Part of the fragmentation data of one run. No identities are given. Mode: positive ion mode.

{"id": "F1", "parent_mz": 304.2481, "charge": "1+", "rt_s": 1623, "x": [233.0690, 122.9904, 121.0695, 110.9564, 109.1059, 97.0186, 94.9990, 83.0272, 81.0565, 68.9359], "i": [15, 18, 24, 100, 21, 12, 27, 20, 23, 67]}

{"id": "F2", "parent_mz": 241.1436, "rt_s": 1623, "x": [195.0222, 139.0782, 125.0417, 122.9953, 120.9848, 119.1092, 109.0653, 101.0581, 98.9274, 96.9709], "i": [53, 100, 82, 74, 53, 48, 40, 44, 41, 41]}

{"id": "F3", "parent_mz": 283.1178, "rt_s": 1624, "x": [223.0825, 219.0787, 151.1011, 148.9909, 135.1072, 118.9837, 111.0044, 109.0153, 95.0730, 68.9499], "i": [16, 16, 12, 11, 16, 100, 23, 13, 13, 15]}

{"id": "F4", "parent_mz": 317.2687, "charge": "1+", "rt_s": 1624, "x": [298.9999, 145.1118, 137.0657, 127.0848, 116.0204, 109.0424, 98.9662, 95.0289, 80.9208, 68.8960], "i": [13, 26, 22, 40, 10, 100, 23, 23, 89, 88]}

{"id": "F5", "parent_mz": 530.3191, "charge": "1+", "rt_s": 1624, "x": [512.3067, 355.2270, 345.2346, 328.1905, 274.1599, 257.0244, 151.9728, 119.9433, 117.1185, 116.0831], "i": [9, 23, 68, 100, 17, 15, 30, 9, 17, 16]}

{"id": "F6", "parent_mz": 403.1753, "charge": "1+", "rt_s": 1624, "x": [368.1936, 321.9435, 185.0122, 184.1350, 156.9120, 146.9953, 137.0325, 128.9640, 118.9893, 80.9810], "i": [7, 5, 14, 4, 11, 5, 9, 19, 100, 5]}

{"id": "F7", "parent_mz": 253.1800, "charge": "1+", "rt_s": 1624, "x": [220.9918, 178.9344, 149.0602, 137.0152, 123.0720, 119.9174, 110.0280, 109.0120, 107.0481, 104.9903], "i": [59, 37, 43, 31, 46, 57, 33, 52, 39, 100]}

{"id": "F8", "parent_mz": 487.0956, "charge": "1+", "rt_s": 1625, "x": [423.3479, 374.1678, 280.3449, 242.9846, 215.0709, 197.1563, 169.1900, 168.0124, 139.9120, 70.0610], "i": [13, 14, 15, 43, 58, 28, 19, 36, 100, 17]}

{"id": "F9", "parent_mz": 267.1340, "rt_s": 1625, "x": [249.0617, 221.0558, 203.1327, 193.2284, 166.0023, 163.0015, 151.0184, 150.0169, 123.0611, 120.0625], "i": [16, 15, 17, 14, 36, 16, 30, 15, 21, 100]}

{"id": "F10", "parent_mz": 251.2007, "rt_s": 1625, "x": [233.0494, 219.0678, 163.0251, 159.1319, 148.9869, 140.9231, 135.0150, 120.9798, 104.9577, 94.9276], "i": [39, 42, 28, 29, 34, 26, 37, 34, 100, 56]}

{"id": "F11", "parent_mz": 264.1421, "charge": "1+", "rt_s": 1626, "x": [264.1445, 232.0101, 121.0190, 120.0962, 116.9829, 115.9964, 71.0019, 69.9544], "i": [15, 4, 100, 71, 43, 71, 6, 17]}

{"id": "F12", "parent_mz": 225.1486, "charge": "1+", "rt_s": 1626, "x": [161.0045, 149.0210, 147.0737, 123.0140, 109.1203, 106.9745, 95.0557, 84.9641, 83.0038, 81.0478], "i": [53, 64, 100, 96, 65, 65, 65, 53, 75, 49]}

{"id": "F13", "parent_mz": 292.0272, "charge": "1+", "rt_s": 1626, "x": [290.0059, 284.1005, 271.9576, 260.1302, 251.9888, 179.0505, 159.9800], "i": [100, 2, 35, 2, 4, 2, 2]}

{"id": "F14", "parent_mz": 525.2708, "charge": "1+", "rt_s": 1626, "x": [263.0182, 246.0186, 120.0146, 115.9456], "i": [100, 2, 33, 67]}

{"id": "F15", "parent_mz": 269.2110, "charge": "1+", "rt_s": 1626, "x": [223.0753, 205.0247, 152.9512, 149.0455, 135.0667, 133.0338, 109.0554, 97.0311, 95.1016, 84.8701], "i": [79, 61, 80, 87, 62, 79, 79, 65, 76, 100]}

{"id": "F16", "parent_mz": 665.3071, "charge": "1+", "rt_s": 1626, "x": [359.1570, 346.3274, 263.1200, 246.0367, 200.0370, 177.0483, 119.9600, 115.9984], "i": [5, 2, 97, 4, 2, 2, 48, 100]}

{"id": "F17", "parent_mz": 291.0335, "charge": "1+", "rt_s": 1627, "x": [289.0041, 273.2603, 271.0530, 259.0009, 231.0747, 216.1017, 215.1376, 203.1131, 171.0004, 160.9323], "i": [100, 3, 37, 3, 6, 3, 4, 5, 3, 4]}

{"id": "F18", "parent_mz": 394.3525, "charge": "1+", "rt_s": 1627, "x": [359.1302, 330.0952, 302.0934, 195.0736, 150.9305, 133.0017, 89.0115, 85.0061, 73.8928, 70.9196], "i": [15, 10, 12, 16, 11, 49, 100, 41, 10, 23]}

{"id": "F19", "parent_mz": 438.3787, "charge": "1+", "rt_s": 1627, "x": [406.2942, 385.1940, 374.1528, 320.0444, 239.1308, 135.9772, 132.9202, 88.8974, 85.0281, 71.0357], "i": [9, 10, 10, 14, 8, 10, 62, 100, 18, 16]}

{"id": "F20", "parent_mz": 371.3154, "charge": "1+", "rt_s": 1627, "x": [339.0579, 311.1124, 269.0714, 268.2569, 191.1363, 146.9256, 128.9446, 110.9558, 101.0311, 70.9457], "i": [16, 16, 17, 33, 40, 42, 100, 67, 61, 13]}

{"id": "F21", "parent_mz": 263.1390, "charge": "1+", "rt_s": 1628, "x": [120.0037, 116.1021], "i": [100, 61]}

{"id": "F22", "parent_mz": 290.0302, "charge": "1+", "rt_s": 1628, "x": [287.9920, 270.0661, 249.9975, 159.9427], "i": [100, 34, 3, 2]}

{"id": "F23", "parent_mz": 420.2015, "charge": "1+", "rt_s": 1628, "x": [283.1015, 265.1274, 171.0699, 146.9493, 136.9187, 128.9456, 118.9154, 111.0474, 81.0604, 68.9547], "i": [15, 11, 3, 2, 5, 7, 100, 5, 4, 5]}

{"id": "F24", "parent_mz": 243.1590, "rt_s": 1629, "x": [225.0851, 179.0295, 147.0782, 141.0118, 125.0468, 122.9728, 107.0655, 95.0160, 84.9547, 82.9624], "i": [63, 45, 100, 37, 39, 72, 34, 60, 38, 62]}

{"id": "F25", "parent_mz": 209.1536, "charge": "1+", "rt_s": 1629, "x": [151.1077, 149.0062, 139.0804, 137.0227, 135.0622, 125.1243, 123.0691, 121.0686, 109.0931, 106.9352], "i": [73, 100, 59, 57, 69, 52, 70, 96, 91, 88]}

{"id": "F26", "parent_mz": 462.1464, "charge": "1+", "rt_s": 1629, "x": [429.1861, 358.9033, 341.0740, 324.9037, 224.9103, 223.0089, 166.8799, 148.8925, 105.0142, 90.9801], "i": [5, 100, 40, 9, 12, 6, 8, 20, 5, 13]}

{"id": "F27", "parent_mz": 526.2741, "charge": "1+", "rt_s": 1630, "x": [264.1461, 263.1027, 227.1096, 212.9323, 150.0166, 120.8789, 119.9387, 116.9964, 115.9601, 88.9971], "i": [50, 64, 17, 9, 7, 19, 41, 20, 100, 12]}

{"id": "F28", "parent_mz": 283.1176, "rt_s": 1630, "x": [251.0533, 239.1495, 137.1263, 122.9929, 118.9295, 110.9884, 108.9893, 97.0273, 94.9434, 82.9181], "i": [16, 17, 13, 13, 100, 14, 15, 15, 17, 16]}

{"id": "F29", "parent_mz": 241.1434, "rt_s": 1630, "x": [195.0154, 162.9491, 138.9482, 135.0421, 125.1379, 123.0416, 121.1023, 119.0508, 109.0620, 98.9718], "i": [72, 51, 100, 47, 71, 63, 73, 51, 46, 97]}

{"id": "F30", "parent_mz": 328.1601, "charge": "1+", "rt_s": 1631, "x": [296.1512, 195.0491, 191.0972, 162.9268, 147.0425, 133.0896, 130.8787, 102.9791, 86.9329, 58.9044], "i": [7, 10, 7, 6, 6, 5, 6, 100, 9, 7]}

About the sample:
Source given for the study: grassland soil
Mass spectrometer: Orbitrap Fusion
Preparation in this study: Soil extracted with water; analysed by LC-MS on an Orbitrap Fusion.
Study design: Water extract of grassland soil from a prairie biological station was analysed by LC-MS as a tutorial dataset.
Setting: prairie grassland
Extract: water
Material: soil
Method: Orbitrap Fusion
Dataset: Konza Prairie soil LCMS analysis
